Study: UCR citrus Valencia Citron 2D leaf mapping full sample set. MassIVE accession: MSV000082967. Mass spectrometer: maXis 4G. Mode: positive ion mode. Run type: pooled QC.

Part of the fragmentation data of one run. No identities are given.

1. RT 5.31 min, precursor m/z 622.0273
strong (>30%): 622.031
medium (5-30%): 125.974 212.915 241.946 245.923 245.943 246.916 274.945 324.790 329.964 331.953 380.371 540.005 558.010
weak (<5%): 98.982 191.964 228.900 258.849 268.926 287.957 308.939 333.950 341.837 341.938 365.146 492.747 501.345 510.817

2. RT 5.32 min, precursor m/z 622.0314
strong (>30%): 622.027
medium (5-30%): 243.942 245.935 347.976 477.988 540.002 541.010 558.031
weak (<5%): 131.956 182.984 212.915 221.984 231.024 248.915 255.014 263.121 264.935 274.920 289.947 330.341 393.973 415.996 428.844 475.996 501.231 517.109 540.515 562.804

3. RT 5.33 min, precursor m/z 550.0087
strong (>30%): 526.994
medium (5-30%): 95.013 115.960 131.012 133.971 165.028 205.911 208.990 249.896 250.964 308.172 339.006 341.942 362.862 374.905 377.834 418.355 422.778 425.815 435.379 448.350 502.848 515.468 525.995 526.496 527.490 530.049 538.501

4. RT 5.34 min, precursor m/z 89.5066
strong (>30%): 87.003

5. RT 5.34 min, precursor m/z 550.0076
strong (>30%): 133.971 526.995
medium (5-30%): 115.957 151.981 227.031 247.931 271.895 305.096 312.912 321.929 327.947 332.924 347.278 348.979 363.819 371.987 377.203 452.862 453.959 459.980 491.083 506.713 509.116 520.812 527.499 528.008 528.997 538.506

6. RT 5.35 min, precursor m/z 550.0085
strong (>30%): 526.993
medium (5-30%): 115.961 129.998 133.965 217.984 246.917 247.932 297.931 318.342 319.932 339.941 342.908 350.939 413.941 425.285 436.310 457.910 459.018 482.962 500.540 507.013 511.105 526.236 527.508 528.488 530.979 537.993 547.361

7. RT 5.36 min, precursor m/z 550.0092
strong (>30%): 133.969 526.994
medium (5-30%): 115.961 151.985 156.976 225.020 245.932 273.984 275.903 341.945 350.966 373.873 438.519 441.736 442.495 465.231 466.117 472.338 485.894 501.958 505.891 515.442 525.969 526.304 526.486 527.494 538.505 546.023

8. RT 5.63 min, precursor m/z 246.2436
strong (>30%): 246.245
medium (5-30%): 158.011 183.984 185.189 198.809 205.982 228.234 233.912
weak (<5%): 105.036 117.954 144.982 146.976 150.967 164.137 187.028 202.162 204.977 211.124 219.062 221.871 229.080 229.206

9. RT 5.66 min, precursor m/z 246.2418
strong (>30%): 246.244
medium (5-30%): 89.061 97.989 116.998 124.084 145.014 156.956 181.009 182.126 207.871 210.820 210.939 222.939 222.982 223.019 223.865 228.234 229.021 230.876 243.016
weak (<5%): 232.913

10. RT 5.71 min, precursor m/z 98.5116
strong (>30%): 87.003 96.009
medium (5-30%): 77.998 88.007
weak (<5%): 78.038

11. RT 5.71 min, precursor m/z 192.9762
strong (>30%): 151.948 169.960
medium (5-30%): 106.967 107.960 115.053 123.965 140.962 147.970 149.965 152.955 153.950 167.953 170.963 171.962 173.989 187.973 188.983
weak (<5%): 109.958 150.957 153.975

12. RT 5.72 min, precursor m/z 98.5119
strong (>30%): 87.004 96.009
medium (5-30%): 77.999 86.005 95.008
weak (<5%): 92.953
